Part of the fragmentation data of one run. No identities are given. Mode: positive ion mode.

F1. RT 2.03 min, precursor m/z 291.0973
123.028 27
123.049 40
124.042 6
139.022 80
139.043 100
140.021 9
140.052 13
147.038 10
161.070 10
165.039 36
165.060 47
166.035 6
179.080 9
189.062 7
207.046 8
207.075 9
273.042 8
273.094 15

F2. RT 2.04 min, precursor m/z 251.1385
111.108 64
125.044 61
137.056 61
197.123 46
204.070 15
215.153 51
232.072 50
233.077 100

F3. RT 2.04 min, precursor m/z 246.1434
85.019 31
86.091 100
108.049 32
130.086 40
132.023 37
132.042 29
133.015 23
141.085 28
149.044 24
153.085 30
167.093 23
178.022 14
178.049 19
182.149 29
189.056 20
190.102 20
197.044 29
229.104 30

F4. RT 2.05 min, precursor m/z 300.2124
169.092 17
178.084 23
195.122 28
197.118 22
200.147 14
206.048 15
207.135 16
225.067 30
239.102 25
251.224 23
257.229 16
264.157 14
270.115 17
275.246 23
282.168 14
283.101 37
283.166 100
284.169 27

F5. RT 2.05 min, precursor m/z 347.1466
86.091 10
123.043 12
157.130 9
158.093 11
183.078 10
185.076 100
186.084 12
207.103 12
211.064 13
214.118 13
226.118 9
228.127 9
228.167 9
237.138 11
300.063 11
311.127 10
328.192 20
331.111 13

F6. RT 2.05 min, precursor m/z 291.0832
123.043 33
124.048 5
125.052 2
135.040 3
139.036 61
147.044 4
151.040 3
161.063 3
165.049 29
166.055 4
169.048 5
177.057 5
179.062 5
181.048 3
207.066 10
273.072 6
274.071 3
291.082 100

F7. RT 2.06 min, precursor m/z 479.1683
115.025 38
133.063 39
137.054 73
185.079 71
197.078 73
207.056 36
209.078 92
227.090 62
251.089 45
251.132 57
281.100 66
291.071 64
299.105 100
311.104 67
317.130 55
461.280 52
477.191 43
477.315 39

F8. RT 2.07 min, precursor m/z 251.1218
86.096 3
132.087 5
133.099 5
134.065 7
173.154 5
190.106 6
207.121 9
214.136 7
217.110 7
221.112 5
232.101 4
233.089 4
235.057 4
251.125 100

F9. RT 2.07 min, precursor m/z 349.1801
84.084 7
109.096 7
116.032 9
116.066 6
150.054 7
159.073 6
169.065 6
175.109 7
177.086 7
185.079 62
185.107 32
186.095 7
192.167 5
215.040 12
293.111 6
327.146 6
334.117 7
349.178 100

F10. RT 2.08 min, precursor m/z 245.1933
86.093 100
95.039 44
99.079 56
116.075 44
119.098 62
132.012 48
132.029 47
156.050 57
169.131 60
186.116 63
187.091 45
194.105 44
197.126 61
199.190 48
200.129 87
211.138 67
227.121 61
227.176 57

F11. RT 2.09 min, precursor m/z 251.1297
131.073 97
139.076 80
143.038 78
174.064 41
175.042 67
191.101 59
194.079 66
211.067 100
228.159 98
249.149 72

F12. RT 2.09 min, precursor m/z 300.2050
99.035 16
133.075 27
137.058 18
141.056 18
148.065 21
159.038 19
167.131 16
175.120 16
179.126 17
189.112 16
274.073 20
281.155 15
283.137 36
283.164 100
283.192 59
284.139 15
284.170 34
284.208 18

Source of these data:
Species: Homo sapiens
Mass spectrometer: maXis
Preparation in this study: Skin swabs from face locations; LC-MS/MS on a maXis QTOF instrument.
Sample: material: facial skin swab; treatment: Colgate facial cleanser; time: day 1, 4 hours after first use
Title: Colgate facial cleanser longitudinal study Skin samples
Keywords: Facial cleanser, skin, temporal
